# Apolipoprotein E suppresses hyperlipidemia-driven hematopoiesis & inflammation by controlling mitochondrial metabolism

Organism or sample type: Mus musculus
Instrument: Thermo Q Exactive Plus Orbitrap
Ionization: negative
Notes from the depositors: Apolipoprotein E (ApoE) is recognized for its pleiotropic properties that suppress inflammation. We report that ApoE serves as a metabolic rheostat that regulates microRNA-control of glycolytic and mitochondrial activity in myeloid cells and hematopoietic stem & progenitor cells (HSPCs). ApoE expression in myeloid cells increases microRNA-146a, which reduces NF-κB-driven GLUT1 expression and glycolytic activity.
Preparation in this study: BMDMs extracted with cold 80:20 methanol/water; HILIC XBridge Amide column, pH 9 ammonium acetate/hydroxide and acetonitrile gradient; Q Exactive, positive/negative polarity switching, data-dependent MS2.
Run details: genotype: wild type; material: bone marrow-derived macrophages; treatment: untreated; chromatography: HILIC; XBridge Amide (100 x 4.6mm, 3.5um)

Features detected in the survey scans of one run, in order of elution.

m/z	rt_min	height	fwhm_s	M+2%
214.9151	8.36	1.5e5	20	-
214.7029	8.36	1.1e5	22	-
337.0550	8.36	7.0e4	8	-
269.2124	8.36	5.7e4	12	-
71.0140	8.39	6.3e5	20	-
156.0016	8.39	3.6e5	47	-
283.0297	8.39	1.4e5	19	-
141.0225	8.39	1.4e5	22	-
367.1061	8.39	1.3e5	15	-
217.0194	8.39	1.1e5	19	-
216.9425	8.39	4.2e4	10	-
117.0751	8.42	1.1e6	5	-
143.0351	8.42	6.6e5	24	-
239.0774	8.42	4.1e5	15	-
215.0223	8.42	3.9e5	20	-
242.0521	8.42	3.7e5	20	-
215.0245	8.42	3.1e5	19	-
215.0416	8.42	3.0e5	22	-
232.0101	8.42	2.6e5	20	-
223.0202	8.42	2.5e5	47	-
136.9914	8.42	2.1e5	47	-
94.9808	8.42	1.5e5	79	-
141.0112	8.42	1.5e5	20	-
112.0406	8.42	1.5e5	60	-
215.1492	8.42	1.4e5	8	-
217.0215	8.42	1.4e5	17	-
215.0188	8.42	1.1e5	17	-
245.0668	8.42	9.2e4	35	-
215.0502	8.42	8.7e4	15	-
299.0988	8.42	7.8e4	13	-
205.0530	8.42	7.5e4	17	-
141.0800	8.42	6.7e4	44	-
236.9715	8.42	5.8e4	46	-
247.0138	8.42	5.2e4	13	-
165.0754	8.42	4.2e4	22	-
113.0246	8.45	6.2e5	19	-
255.0725	8.45	3.5e5	13	-
360.1307	8.45	1.8e5	13	-
68.0143	8.45	1.6e5	84	-
125.0246	8.45	1.2e5	22	-
324.0942	8.45	1.1e5	15	-
82.0302	8.45	1.0e5	62	-
215.1204	8.45	9.5e4	20	-
240.0226	8.45	7.1e4	13	-
227.2018	8.45	6.8e4	40	-
100.0405	8.45	6.6e4	29	-
157.0147	8.45	5.9e4	10	-
130.0922	8.45	5.7e4	12	-
338.0566	8.45	4.9e4	10	-
278.0440	8.48	3.2e5	15	-
262.0699	8.48	3.1e5	13	-
210.0047	8.48	2.8e5	15	-
253.9994	8.48	2.6e5	15	-
238.0254	8.48	2.1e5	13	-
296.1355	8.48	1.6e5	12	-
216.0434	8.48	1.4e5	13	-
116.1184	8.48	1.4e5	17	-
215.1528	8.48	1.3e5	20	-
89.0567	8.48	1.2e5	38	-
255.9966	8.48	8.7e4	13	-
137.9914	8.48	8.5e4	39	-
132.0304	8.48	7.8e4	22	-
116.0857	8.48	6.4e4	17	-
214.9959	8.48	6.4e4	10	-
177.0925	8.48	6.3e4	37	-
75.0110	8.48	6.1e4	7	-
199.1707	8.48	5.8e4	32	-
336.8992	8.48	4.8e4	17	-
144.0304	8.50	7.3e5	20	-
126.0199	8.50	6.6e5	17	-
89.0276	8.50	3.0e5	24	-
138.9878	8.50	2.8e5	42	-
116.0674	8.50	2.4e5	12	-
276.0548	8.50	2.3e5	15	-
217.0384	8.50	1.9e5	29	-
190.0046	8.50	1.9e5	17	-
146.0825	8.50	1.3e5	15	-
197.0129	8.50	1.3e5	15	-
149.9947	8.50	9.9e4	52	-
180.0751	8.50	9.5e4	10	-
218.0404	8.50	9.3e4	15	-
119.0394	8.50	7.9e4	45	-
166.0149	8.50	7.4e4	17	-
119.0254	8.50	6.9e4	32	-
350.1099	8.50	6.0e4	12	-
170.9970	8.50	5.1e4	15	-
90.0279	8.53	1.1e6	25	-
198.0750	8.53	9.0e5	13	-
212.0598	8.53	3.9e5	17	-
286.9122	8.53	3.3e5	22	-
102.0197	8.53	3.3e5	64	-
116.0762	8.53	3.2e5	17	-
116.0752	8.53	2.7e5	13	-
174.0306	8.53	2.4e5	15	-
117.0689	8.53	1.5e5	15	-
274.0611	8.53	1.3e5	15	-
163.0404	8.53	1.2e5	28	-
185.0459	8.53	1.0e5	37	-
89.0479	8.53	9.9e4	44	-
116.0572	8.53	9.4e4	12	-
